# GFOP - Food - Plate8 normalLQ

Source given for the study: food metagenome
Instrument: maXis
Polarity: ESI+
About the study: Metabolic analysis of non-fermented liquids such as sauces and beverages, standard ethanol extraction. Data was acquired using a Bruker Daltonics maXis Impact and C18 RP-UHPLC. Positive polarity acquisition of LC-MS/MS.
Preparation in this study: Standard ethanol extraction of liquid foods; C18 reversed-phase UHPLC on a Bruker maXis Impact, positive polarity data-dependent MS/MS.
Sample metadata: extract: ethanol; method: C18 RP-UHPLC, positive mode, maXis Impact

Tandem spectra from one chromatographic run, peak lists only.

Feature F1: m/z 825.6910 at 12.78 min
| m/z | Int. |
| :-: | :-: |
| 825.689 | 66 |
| 824.059 | 3 |
| 823.911 | 6 |
| 823.821 | 2 |
| 823.580 | 16 |
| 823.246 | 39 |
| 822.910 | 70 |
| 822.575 | 100 |
| 822.466 | 2 |
| 822.242 | 63 |

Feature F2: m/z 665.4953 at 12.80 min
| m/z | Int. |
| :-: | :-: |
| 665.498 | 100 |
| 663.531 | 9 |
| 663.476 | 9 |
| 662.489 | 10 |
| 637.417 | 3 |
| 525.351 | 6 |
| 417.271 | 3 |

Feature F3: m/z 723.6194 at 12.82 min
| m/z | Int. |
| :-: | :-: |
| 723.620 | 100 |
| 721.996 | 2 |
| 721.487 | 2 |
| 720.541 | 4 |
| 707.479 | 1 |
| 707.234 | 2 |
| 706.983 | 3 |
| 706.741 | 2 |
| 706.489 | 2 |
| 525.348 | 1 |

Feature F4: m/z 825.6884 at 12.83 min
| m/z | Int. |
| :-: | :-: |
| 825.690 | 96 |
| 824.060 | 5 |
| 823.912 | 6 |
| 823.807 | 6 |
| 823.576 | 18 |
| 823.245 | 38 |
| 822.910 | 74 |
| 822.578 | 100 |
| 822.423 | 2 |
| 822.241 | 61 |

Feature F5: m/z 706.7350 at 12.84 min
| m/z | Int. |
| :-: | :-: |
| 706.736 | 100 |
| 705.058 | 3 |
| 704.878 | 2 |
| 704.548 | 45 |
| 704.449 | 5 |
| 703.540 | 81 |
| 505.341 | 3 |
| 468.305 | 2 |
| 423.349 | 4 |

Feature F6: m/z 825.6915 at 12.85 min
| m/z | Int. |
| :-: | :-: |
| 825.689 | 100 |
| 824.062 | 5 |
| 823.914 | 7 |
| 823.808 | 6 |
| 823.576 | 19 |
| 823.244 | 40 |
| 822.910 | 79 |
| 822.577 | 97 |
| 822.414 | 2 |
| 822.243 | 65 |

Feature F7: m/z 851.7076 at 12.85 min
| m/z | Int. |
| :-: | :-: |
| 851.706 | 100 |
| 849.635 | 7 |
| 848.976 | 1 |
| 848.665 | 1 |
| 835.061 | 1 |
| 834.818 | 1 |
| 831.562 | 1 |
| 765.009 | 1 |
| 718.615 | 1 |
| 717.611 | 1 |

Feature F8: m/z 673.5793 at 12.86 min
| m/z | Int. |
| :-: | :-: |
| 673.583 | 100 |
| 671.462 | 2 |
| 671.218 | 4 |
| 670.958 | 9 |
| 670.712 | 23 |
| 670.461 | 40 |
| 670.211 | 38 |
| 670.120 | 3 |
| 669.960 | 31 |
| 393.334 | 3 |

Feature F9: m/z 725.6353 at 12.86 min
| m/z | Int. |
| :-: | :-: |
| 725.635 | 100 |
| 724.047 | 6 |
| 723.620 | 61 |
| 723.547 | 10 |
| 723.033 | 6 |
| 722.534 | 10 |
| 707.233 | 4 |
| 706.981 | 8 |
| 706.725 | 6 |
| 706.491 | 5 |

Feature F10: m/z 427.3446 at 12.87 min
| m/z | Int. |
| :-: | :-: |
| 427.344 | 100 |
| 425.358 | 1 |
| 424.490 | 2 |
| 387.242 | 1 |

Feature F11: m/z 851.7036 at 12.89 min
| m/z | Int. |
| :-: | :-: |
| 851.705 | 100 |
| 849.639 | 4 |
| 848.673 | 1 |
| 847.660 | 1 |
| 834.813 | 1 |
| 834.564 | 1 |
| 809.042 | 1 |
| 718.620 | 1 |
| 717.609 | 2 |
| 89.062 | 1 |

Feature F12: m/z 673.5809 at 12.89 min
| m/z | Int. |
| :-: | :-: |
| 673.581 | 100 |
| 671.457 | 2 |
| 671.219 | 4 |
| 670.964 | 7 |
| 670.713 | 13 |
| 670.461 | 24 |
| 670.209 | 20 |
| 669.961 | 13 |
| 659.201 | 2 |
| 393.340 | 2 |

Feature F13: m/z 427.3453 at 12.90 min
| m/z | Int. |
| :-: | :-: |
| 427.345 | 100 |
| 425.502 | 2 |
| 425.368 | 1 |
| 425.293 | 1 |
| 387.240 | 1 |

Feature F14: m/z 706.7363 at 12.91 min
| m/z | Int. |
| :-: | :-: |
| 706.734 | 100 |
| 704.545 | 39 |
| 703.541 | 67 |
| 703.247 | 3 |
| 612.412 | 2 |
| 583.396 | 2 |
| 504.346 | 3 |
| 467.310 | 2 |
| 438.295 | 5 |
| 380.248 | 2 |

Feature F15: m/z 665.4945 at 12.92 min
| m/z | Int. |
| :-: | :-: |
| 665.498 | 100 |
| 663.643 | 2 |
| 663.592 | 4 |
| 663.505 | 6 |
| 663.459 | 6 |
| 662.498 | 7 |
| 496.343 | 2 |
| 438.292 | 2 |
| 321.284 | 4 |
| 297.283 | 3 |

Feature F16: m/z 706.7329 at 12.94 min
| m/z | Int. |
| :-: | :-: |
| 706.734 | 100 |
| 705.071 | 2 |
| 704.550 | 33 |
| 703.542 | 65 |
| 703.433 | 3 |
| 703.040 | 2 |
| 496.339 | 4 |
| 467.314 | 2 |
| 431.293 | 3 |
| 409.273 | 3 |

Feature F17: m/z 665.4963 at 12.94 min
| m/z | Int. |
| :-: | :-: |
| 665.498 | 100 |
| 663.848 | 3 |
| 663.645 | 4 |
| 663.499 | 8 |
| 663.446 | 11 |
| 662.487 | 6 |
| 537.876 | 3 |
| 333.183 | 3 |
| 322.288 | 3 |
| 321.283 | 4 |

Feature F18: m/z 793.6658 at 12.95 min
| m/z | Int. |
| :-: | :-: |
| 793.663 | 100 |
| 791.943 | 1 |
| 791.594 | 16 |
| 791.408 | 2 |
| 790.618 | 3 |
| 776.781 | 2 |
| 776.532 | 3 |
| 776.276 | 2 |
| 776.022 | 2 |
| 467.317 | 2 |

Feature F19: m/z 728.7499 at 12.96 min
| m/z | Int. |
| :-: | :-: |
| 728.749 | 100 |
| 726.638 | 18 |
| 725.634 | 34 |
| 725.486 | 5 |
| 725.402 | 4 |
| 525.349 | 3 |
| 438.298 | 5 |
| 409.771 | 3 |
| 409.267 | 5 |
| 89.062 | 3 |

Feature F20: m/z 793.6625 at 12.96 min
| m/z | Int. |
| :-: | :-: |
| 793.662 | 100 |
| 791.920 | 1 |
| 791.596 | 20 |
| 791.407 | 1 |
| 790.622 | 4 |
| 776.781 | 2 |
| 776.526 | 3 |
| 776.276 | 4 |
| 776.035 | 3 |
| 754.260 | 2 |

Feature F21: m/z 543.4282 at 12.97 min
| m/z | Int. |
| :-: | :-: |
| 543.430 | 100 |
| 541.451 | 5 |

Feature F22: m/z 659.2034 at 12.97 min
| m/z | Int. |
| :-: | :-: |
| 659.202 | 100 |
| 657.493 | 44 |
| 656.993 | 59 |
| 656.492 | 73 |
| 655.959 | 3 |
| 496.338 | 6 |

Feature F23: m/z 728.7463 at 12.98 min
| m/z | Int. |
| :-: | :-: |
| 728.745 | 100 |
| 726.650 | 10 |
| 726.580 | 4 |
| 725.637 | 19 |
| 717.733 | 3 |
| 679.450 | 4 |
| 554.373 | 4 |
| 505.335 | 3 |
| 496.335 | 3 |
| 409.270 | 5 |

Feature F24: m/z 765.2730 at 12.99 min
| m/z | Int. |
| :-: | :-: |
| 765.273 | 100 |
| 763.654 | 5 |
| 763.572 | 18 |
| 763.309 | 7 |
| 762.583 | 26 |
| 762.062 | 9 |
| 762.020 | 6 |
| 761.580 | 34 |
| 728.743 | 4 |
| 240.233 | 6 |

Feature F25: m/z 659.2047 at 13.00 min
| m/z | Int. |
| :-: | :-: |
| 659.204 | 86 |
| 657.495 | 50 |
| 656.991 | 83 |
| 656.495 | 100 |
| 655.963 | 4 |

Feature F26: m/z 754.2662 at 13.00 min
| m/z | Int. |
| :-: | :-: |
| 754.265 | 100 |
| 752.654 | 47 |
| 752.556 | 16 |
| 752.041 | 13 |
| 751.654 | 74 |
| 751.551 | 23 |
| 751.009 | 17 |
| 750.643 | 14 |
| 750.515 | 7 |
| 240.235 | 17 |

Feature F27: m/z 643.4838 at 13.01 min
| m/z | Int. |
| :-: | :-: |
| 643.485 | 100 |
| 641.523 | 3 |
| 641.447 | 8 |
| 640.954 | 5 |
| 640.450 | 6 |

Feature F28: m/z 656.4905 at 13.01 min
| m/z | Int. |
| :-: | :-: |
| 656.491 | 100 |
| 654.841 | 4 |
| 554.372 | 4 |
| 453.297 | 3 |
| 419.269 | 3 |
| 395.258 | 3 |
| 377.217 | 4 |
| 289.163 | 3 |

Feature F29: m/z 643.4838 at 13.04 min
| m/z | Int. |
| :-: | :-: |
| 643.484 | 100 |
| 641.947 | 3 |
| 641.444 | 4 |
| 640.980 | 3 |
| 515.359 | 4 |
| 297.280 | 2 |
| 85.105 | 2 |

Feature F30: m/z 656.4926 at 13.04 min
| m/z | Int. |
| :-: | :-: |
| 656.491 | 100 |
| 654.848 | 2 |
| 554.393 | 2 |
| 515.857 | 2 |
| 482.318 | 2 |
| 468.321 | 2 |
| 424.780 | 2 |
| 409.269 | 2 |

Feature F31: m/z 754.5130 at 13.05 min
| m/z | Int. |
| :-: | :-: |
| 754.515 | 100 |
| 752.655 | 33 |
| 752.557 | 25 |
| 752.051 | 20 |
| 751.652 | 64 |
| 751.554 | 26 |
| 751.017 | 7 |
| 750.754 | 5 |
| 717.741 | 8 |
| 240.234 | 15 |

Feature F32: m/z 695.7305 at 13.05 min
| m/z | Int. |
| :-: | :-: |
| 695.729 | 100 |
| 693.484 | 9 |
| 693.010 | 11 |
| 692.517 | 23 |
| 692.012 | 9 |
| 613.407 | 4 |
| 583.382 | 5 |
| 496.336 | 4 |
| 453.287 | 3 |
| 447.295 | 3 |

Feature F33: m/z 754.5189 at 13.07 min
| m/z | Int. |
| :-: | :-: |
| 754.515 | 100 |
| 752.653 | 23 |
| 752.558 | 17 |
| 752.052 | 19 |
| 751.652 | 56 |
| 751.556 | 22 |
| 751.261 | 5 |
| 717.991 | 4 |
| 717.733 | 5 |
| 240.237 | 18 |

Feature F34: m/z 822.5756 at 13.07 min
| m/z | Int. |
| :-: | :-: |
| 822.577 | 100 |
| 821.062 | 4 |
| 820.803 | 8 |
| 820.678 | 56 |
| 820.556 | 10 |
| 820.304 | 9 |
| 820.056 | 9 |
| 819.676 | 92 |
| 819.466 | 3 |
| 583.401 | 5 |

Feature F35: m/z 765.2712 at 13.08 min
| m/z | Int. |
| :-: | :-: |
| 765.272 | 100 |
| 763.568 | 20 |
| 763.513 | 20 |
| 763.312 | 9 |
| 762.588 | 28 |
| 761.664 | 6 |
| 761.579 | 27 |
| 754.511 | 5 |
| 241.237 | 5 |
| 240.235 | 6 |

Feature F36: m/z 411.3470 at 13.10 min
| m/z | Int. |
| :-: | :-: |
| 411.479 | 5 |
| 411.349 | 100 |
| 411.269 | 4 |
| 410.475 | 13 |

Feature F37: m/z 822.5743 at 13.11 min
| m/z | Int. |
| :-: | :-: |
| 822.574 | 75 |
| 821.066 | 3 |
| 820.809 | 5 |
| 820.680 | 61 |
| 820.554 | 14 |
| 820.303 | 8 |
| 820.045 | 5 |
| 819.674 | 100 |
| 496.337 | 5 |
| 409.272 | 5 |

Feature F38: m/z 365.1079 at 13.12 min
| m/z | Int. |
| :-: | :-: |
| 365.108 | 100 |
| 347.100 | 3 |
| 203.056 | 16 |
| 184.893 | 3 |
| 158.965 | 4 |

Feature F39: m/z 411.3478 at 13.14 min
| m/z | Int. |
| :-: | :-: |
| 411.479 | 5 |
| 411.347 | 100 |
| 410.476 | 14 |

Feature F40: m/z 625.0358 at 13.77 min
| m/z | Int. |
| :-: | :-: |
| 623.032 | 18 |
| 622.029 | 100 |
| 558.017 | 4 |
| 540.006 | 11 |
| 477.989 | 4 |
| 475.994 | 2 |
| 455.987 | 2 |
| 415.971 | 1 |
| 413.977 | 1 |
| 393.970 | 2 |

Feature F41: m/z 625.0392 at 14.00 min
| m/z | Int. |
| :-: | :-: |
| 623.031 | 17 |
| 622.029 | 100 |
| 558.017 | 4 |
| 541.009 | 1 |
| 540.006 | 10 |
| 477.988 | 4 |
| 475.993 | 2 |
| 455.988 | 2 |
| 415.972 | 1 |
| 393.971 | 2 |
